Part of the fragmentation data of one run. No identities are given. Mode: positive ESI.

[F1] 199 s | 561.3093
217.0176 100
561.3054 16
367.2816 9

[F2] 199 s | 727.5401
667.5183 100
443.2732 21
607.4980 18
323.2245 16
309.2094 13
727.5449 11
383.2477 11

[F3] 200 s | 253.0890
195.0367 100
116.9680 58
59.0631 40
253.0922 9
134.9782 6

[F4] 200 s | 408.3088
250.1779 100
221.1750 79
408.3102 55
266.1723 29
362.3032 24
81.0193 19
206.1512 12
220.1688 9
178.1192 8
94.0277 7

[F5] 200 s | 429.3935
371.0557 100
383.3351 82
195.0371 70
309.2411 37
116.9673 15
412.4021 14
383.3649 10
165.0855 9
281.2414 8
281.2565 8

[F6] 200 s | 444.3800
444.3795 100
59.0630 78
324.2284 27
323.2284 11
310.2144 8
384.2527 7

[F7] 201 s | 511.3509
451.0148 100
59.0623 98
390.9723 93
217.0176 58
104.1027 11

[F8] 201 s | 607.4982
323.2257 100
607.4907 96
341.2318 39
547.2375 25
547.2647 21
487.2136 21
413.2717 19
217.0210 10
457.1831 8
59.0622 8

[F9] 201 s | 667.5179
667.5164 100
607.4921 69
323.2277 60
473.3516 18
88.0766 18
309.2102 16
341.2316 16
383.2469 6
650.3412 6
327.2263 5

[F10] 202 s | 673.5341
329.2417 100
673.5408 42
613.4056 16
367.2849 16
195.0351 14
253.0857 12
637.4154 8
574.4046 8
656.4545 7
638.4741 7

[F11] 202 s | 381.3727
363.3067 100
227.1436 79
209.1336 65
381.3722 57
260.9582 53
237.1490 31
195.1169 24
323.2308 24
197.1422 23
223.1568 23

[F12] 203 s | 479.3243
479.3250 100
59.0635 32
195.0350 12
443.3722 9
415.3927 8
461.3874 8
461.3588 6
100.1111 5
314.9894 4
351.2087 4

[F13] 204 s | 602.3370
408.3050 100
217.0175 98
250.1775 58
221.1756 55
542.2488 21
266.1732 18
362.3086 17
482.2334 15
482.2106 10
248.1609 9

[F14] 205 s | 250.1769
250.1748 100
164.9577 22
95.0868 8
164.9169 6

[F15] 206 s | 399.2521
381.3174 100
399.2502 80
338.9612 53
256.9659 52
363.3032 32
199.0707 26
353.3362 19
299.1574 15
223.1517 14
173.1207 13

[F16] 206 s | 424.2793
323.2308 100
424.2780 62
149.0252 48
379.2130 42
407.3504 41
341.2353 33
237.1446 30
407.3236 29
239.1459 26
239.1608 26

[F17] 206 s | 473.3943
195.0357 100
473.3889 88
88.0769 64
279.0969 30
413.2483 25
237.0866 23
279.0862 19
116.9674 18
279.1143 6
116.9778 5

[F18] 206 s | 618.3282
601.3484 100
257.1540 49
237.0886 16

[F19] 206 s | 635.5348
59.0634 100
195.0381 61
355.2234 52
515.3195 33
337.2011 27
575.2017 26
355.2158 21
555.4495 17
355.2414 14
355.2338 7

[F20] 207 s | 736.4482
736.4432 100
637.3380 62
581.2734 10
525.2151 4

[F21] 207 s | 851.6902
851.6865 100
791.4450 14
59.0639 4
657.4188 4
463.3798 3
758.8766 1
731.3559 1

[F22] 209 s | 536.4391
478.3869 100
536.4373 75
460.3867 36
281.0511 23
442.3812 11
59.0631 9
478.1954 9
100.1126 6

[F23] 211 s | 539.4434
539.4399 100
59.0635 24
479.2664 14
479.3221 6
506.4060 5
457.2005 5
479.1846 3
223.0754 3
207.0302 3
195.0352 3

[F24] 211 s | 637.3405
637.3397 100
581.2727 21
353.1877 12
525.2151 4
165.0299 3
581.2333 2
297.1226 2
59.0645 2
525.1700 2
628.9515 2

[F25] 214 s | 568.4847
533.4599 100
551.4598 43
568.4804 37
497.4356 26
515.4442 25
279.2335 21
487.4501 8
265.2152 6
510.3125 4

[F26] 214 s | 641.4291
219.1740 100
583.4158 85
195.0362 26
59.0620 19
581.3462 18
371.0620 18
361.2352 18
582.3842 15
624.4095 12
565.3984 11

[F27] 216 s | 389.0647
195.0366 100
116.9681 26
371.0556 20
389.0639 7
134.9787 4

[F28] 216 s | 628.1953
355.0691 100
371.1025 78
628.1921 64
445.1170 33
223.0627 28
435.3851 27
266.9954 25
429.0877 25
341.0197 21
281.0417 12

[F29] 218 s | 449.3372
59.0630 100
449.3383 75
195.0358 26
279.2315 11
254.0908 5
283.1477 5
153.1290 5
116.9678 4

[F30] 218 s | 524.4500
184.0729 100
524.4557 100
507.4241 72
489.4261 45
506.3585 36
471.4207 33
104.1089 20
489.4607 13
341.2926 12
330.3345 11

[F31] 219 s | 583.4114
195.0365 100
371.0544 77
389.0640 35
583.4172 23
565.0844 13
116.9683 9
329.0139 5
565.3970 5

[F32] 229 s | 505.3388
505.3328 100
59.0635 29
496.8874 17
488.3628 13
298.9273 10
470.3689 10
195.0308 8
401.0346 6
104.9918 3
177.1070 2

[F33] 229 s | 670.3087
653.2805 100
597.2205 25
670.3048 13
541.1530 11

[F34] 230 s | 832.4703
703.3139 100
815.4409 48
759.3710 38
638.1459 34
647.2640 29
355.0731 21
832.4827 20
832.4674 17
814.5701 15
184.0742 13

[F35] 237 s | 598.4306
405.3724 100
563.4957 50
581.5071 42
545.4974 37
527.4849 31
429.3740 10
447.3843 9
545.3931 8
581.4165 7
545.3644 7

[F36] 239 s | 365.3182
365.3216 100
157.1004 15
203.0582 9
159.1166 8
195.0381 6
347.3278 6
199.1677 4
59.0636 3
322.8774 3
142.0784 3

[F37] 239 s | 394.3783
59.0622 100
394.3735 58
377.2648 46
232.9815 39
293.0051 32
195.1246 27
377.3302 20
251.0060 11
149.0241 10
89.0610 7

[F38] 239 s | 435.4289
314.9903 100
417.3707 65
100.1123 56
374.9966 34
229.0060 33
195.0384 26
400.3387 24
246.1475 17
183.0382 12
379.1033 10

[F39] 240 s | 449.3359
59.0625 100
449.3313 56
195.0405 10
431.3890 6
407.2456 5
255.0029 5
359.2152 4
284.9711 4

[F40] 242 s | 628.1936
371.1017 100
355.0705 93
628.1923 53
445.1195 29
223.0634 25
281.0516 22
266.9991 18
341.0186 18
429.0891 18
297.0834 8

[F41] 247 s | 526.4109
88.0765 100
327.2002 55
133.0862 15
509.4140 13
177.1119 13
89.0613 12
509.3965 8
221.1416 7
524.7303 6
509.4434 4

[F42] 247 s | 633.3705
195.0355 100
633.3707 28
116.9701 10
616.1866 9
498.1620 6

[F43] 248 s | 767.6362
483.3531 100
767.6329 56
750.6110 26
175.1317 9
233.1741 7
117.0907 6
291.2145 5

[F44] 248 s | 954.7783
954.7790 100
937.7483 13
145.1219 11
433.3545 6
505.4017 6
937.7883 6
649.5219 5
289.2300 4
73.0674 4
937.6968 3

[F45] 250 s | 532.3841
532.3776 100
497.3829 36
515.3857 21
403.2053 19
370.3383 18
515.3254 17
313.2749 14
259.1570 10
446.3083 10
325.2997 9

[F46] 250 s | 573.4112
573.4112 100
59.0620 20
195.0395 10
556.4609 7
321.2334 5
556.3677 3
556.4077 3
520.4614 3
513.2495 3
405.3335 2

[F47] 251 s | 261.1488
98.9762 100
99.9790 28
159.9989 25
159.0337 21
160.0338 21
201.0355 20
141.0053 20
159.0004 18
140.0002 18
201.0619 11

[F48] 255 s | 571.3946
571.3959 100
518.4639 16
490.4678 15
554.4841 13
536.4760 13
500.4518 3
255.2315 3
508.4792 3
378.3427 2
372.2312 2

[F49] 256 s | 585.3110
195.0363 100
585.3145 13
116.9677 10
568.4569 5

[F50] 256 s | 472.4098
59.0627 100
437.3758 64
455.3765 22
409.3946 21
315.2004 18
149.0318 17
455.2501 7
409.4066 7

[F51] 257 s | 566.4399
372.0526 100
479.3746 77
369.3535 72
566.4453 44
371.0543 42
195.0374 35
419.3461 26
196.0381 19
531.4372 12
353.0524 11

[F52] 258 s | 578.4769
561.4871 100
578.4832 62
479.3700 35
543.4672 23
525.4704 10
280.2370 7
419.3445 6
391.3485 5

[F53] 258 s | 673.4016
195.0355 100
673.3987 21
613.1655 16
613.3870 14
528.5216 13
560.0629 12
116.9662 11
548.0305 11
613.4255 7
611.3879 7

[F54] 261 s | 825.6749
541.3947 100
825.6763 77
808.6501 42
233.1737 9
175.1336 7
291.2151 5
117.0913 5

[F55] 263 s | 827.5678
827.5695 100
767.4588 27
543.3914 6
100.1119 5
809.5964 4
765.4214 4
542.4079 3
184.0750 3
543.4145 2
304.0178 2

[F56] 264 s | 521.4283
521.4312 100
195.0342 37
59.0626 16
419.3557 11
383.3195 9
503.3397 9
463.3607 6
463.3801 5
462.1994 4
504.2979 3

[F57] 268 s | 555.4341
555.4368 100
372.1031 21
59.0633 20
390.9647 16
371.1041 13
391.0030 11
519.4800 8
519.5017 8
356.0764 8
281.0479 7

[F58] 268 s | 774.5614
774.5577 100
756.5496 45
184.0731 24

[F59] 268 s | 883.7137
599.4335 100
883.7167 82
866.6923 31
175.1324 8
233.1764 8
291.2152 4

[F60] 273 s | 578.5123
561.4863 100
578.5077 40
543.4827 15
479.3740 11
525.4627 8
543.4568 5
280.2350 4

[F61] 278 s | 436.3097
436.3096 100
376.2868 69
374.2680 8
352.2519 8
153.0555 7
394.2942 7
380.2979 6
418.3294 5
149.0253 4
366.2762 4

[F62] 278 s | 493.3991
493.4009 100
59.0624 44
364.1741 27
238.9980 22
476.3266 22
433.0464 17
476.2920 11
412.0799 10
363.1752 10
308.1144 9

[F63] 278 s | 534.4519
195.0376 100
534.4584 58
196.0406 51
435.3429 49
100.1124 23
116.9696 22
197.0421 13
361.2776 13
435.3644 11
436.3066 10

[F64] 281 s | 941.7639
657.4761 100
941.7590 84
924.7273 27
175.1339 7
291.2146 5
233.1740 5

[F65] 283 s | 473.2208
417.1583 100
473.2198 41
147.0208 14
361.0958 13
305.0330 7
229.0019 6
165.0311 5
147.1172 5

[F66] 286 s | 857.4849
237.0823 100
797.4274 38
857.4855 33
195.0364 22
579.2620 5

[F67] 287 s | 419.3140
149.0239 100
275.1651 35
71.0880 31
127.1498 25
85.1035 22
293.1750 16
57.0731 13
337.1775 8
167.0333 7
231.0046 6

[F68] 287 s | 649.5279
649.5300 100
184.0738 42
643.2917 19
643.3176 12
643.2659 4

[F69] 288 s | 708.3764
708.3756 100
621.3073 14
88.0771 10
509.1848 2
565.2447 1

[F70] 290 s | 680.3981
59.0634 100
621.3084 73
509.1855 23
565.2468 14
60.0663 9
663.4510 9
678.1891 8
453.1255 7

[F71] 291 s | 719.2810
719.2759 100
184.0737 47
701.5464 4
659.2642 3
701.5784 3

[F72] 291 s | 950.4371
621.3091 100
950.4293 58
638.3317 36
719.2878 25
565.2446 9
719.2584 7
862.2755 5

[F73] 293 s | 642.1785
625.3212 100
624.3183 14
569.2606 12
513.1970 12
512.1946 10
568.2545 6

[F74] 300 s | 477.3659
59.0630 100
417.1537 19
335.1754 12
361.0872 11
279.1171 10
195.0356 8
239.1409 6
361.1033 5
283.2098 4

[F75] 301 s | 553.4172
553.4222 100
59.0632 52
493.0317 13
433.0196 9
255.2263 8
195.0395 7
500.4505 7
518.4766 6
433.0041 6
518.4594 5

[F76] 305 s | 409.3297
409.3280 100
149.0261 16
150.0259 15
165.0886 14
151.0755 12
392.2857 11
177.0925 11
191.1076 10
307.2343 10
265.1819 9

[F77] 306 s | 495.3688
419.3513 100
495.3683 57
153.0537 16
125.0612 13
391.3542 7
413.2650 6
195.0297 4

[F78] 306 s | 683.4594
683.4549 100
623.3019 35
489.4011 19
59.0644 11
623.4603 11
195.0424 6
622.3102 6
383.2262 4
237.0821 4
334.9003 2

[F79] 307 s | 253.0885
195.0363 100
116.9683 74
59.0630 37
253.0904 15
134.9783 6

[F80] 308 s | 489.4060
489.4111 100
195.0342 71
237.0857 70
456.3702 68
472.3501 22
429.2669 16
429.3532 14
456.3409 13
471.3293 12
59.0620 12

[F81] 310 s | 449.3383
449.3334 100
59.0623 83
195.0374 51
197.0468 43
431.3863 33
255.0058 28
116.9648 13
416.3781 12
208.1182 8
431.4013 6

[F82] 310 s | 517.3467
517.3516 100
456.9907 18
431.3135 13
456.9596 9
391.0094 4
59.0620 2

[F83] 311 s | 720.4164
720.4134 100
514.4650 16
100.1138 9
621.3118 7
638.4536 4
184.0758 3
83.0879 2
621.2881 1
514.4329 1
228.0386 1

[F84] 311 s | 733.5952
675.5439 100
184.0737 33
733.5930 13

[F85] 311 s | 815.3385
815.3489 100
195.0365 93
603.0269 32
621.0409 27
427.0164 17
797.0862 12
697.5421 8
116.9668 8
638.4540 8
797.0432 7

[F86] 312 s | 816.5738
816.5783 100
195.0359 31
758.5816 27
758.5529 15
184.0723 13
196.0391 6
698.5193 5
807.4318 3
116.9670 3
758.5085 2

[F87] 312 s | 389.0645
195.0373 100
116.9686 29
371.0547 22
389.0682 6

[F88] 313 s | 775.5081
713.4902 100
716.4217 52
444.2180 33
184.0701 32
616.1857 31
503.2799 27
592.4270 27
503.3058 22
676.5485 20
715.4760 18

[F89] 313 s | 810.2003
616.1750 100
810.2058 85
752.5264 11

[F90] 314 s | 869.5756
675.5410 100
184.0734 23
869.5814 22

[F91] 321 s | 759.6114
701.5589 100
184.0738 29
759.6039 17

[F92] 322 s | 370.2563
370.2588 100
162.9482 42
361.2524 29
262.2536 28
353.3490 10
222.0151 9
180.9622 7
184.0780 6
86.0987 4
361.2795 3

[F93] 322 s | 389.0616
195.0359 100
116.9686 27
371.0570 19
389.0661 7

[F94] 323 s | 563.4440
59.0621 100
195.0375 53
116.9674 29
59.0758 25
485.4115 24
369.0384 10
369.0574 10

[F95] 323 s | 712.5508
701.5610 100
184.0740 52
664.4702 37
540.4786 34
529.4711 17
702.5505 10
653.4816 6
664.4941 5

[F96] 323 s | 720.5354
720.5348 100
184.0746 6
500.4839 6
690.9869 6
518.4893 6
621.3450 6
100.1144 5
621.3114 3
680.4150 3
636.4085 2

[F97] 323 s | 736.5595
678.5067 100
736.5503 55
184.0736 27
618.1766 13
617.1910 5
678.5514 4

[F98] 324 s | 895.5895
701.5574 100
184.0729 18
895.5813 14

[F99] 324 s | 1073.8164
723.5439 100
664.4727 29
1073.8127 23
724.5506 17
583.2598 9
725.5385 5

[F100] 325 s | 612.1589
355.0716 100
281.0522 89
297.0819 55
223.0629 26
266.9962 15
299.0666 14
207.0327 12
595.1151 10
371.1027 8
487.0557 7

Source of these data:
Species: Homo sapiens
Study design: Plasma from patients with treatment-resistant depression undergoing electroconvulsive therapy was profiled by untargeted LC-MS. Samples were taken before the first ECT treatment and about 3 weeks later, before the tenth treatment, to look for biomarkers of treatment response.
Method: QTOF positive mode
Material: blood plasma
Treatment: electroconvulsive therapy
Time: baseline before first ECT
Clinical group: treatment-resistant depression
Dataset: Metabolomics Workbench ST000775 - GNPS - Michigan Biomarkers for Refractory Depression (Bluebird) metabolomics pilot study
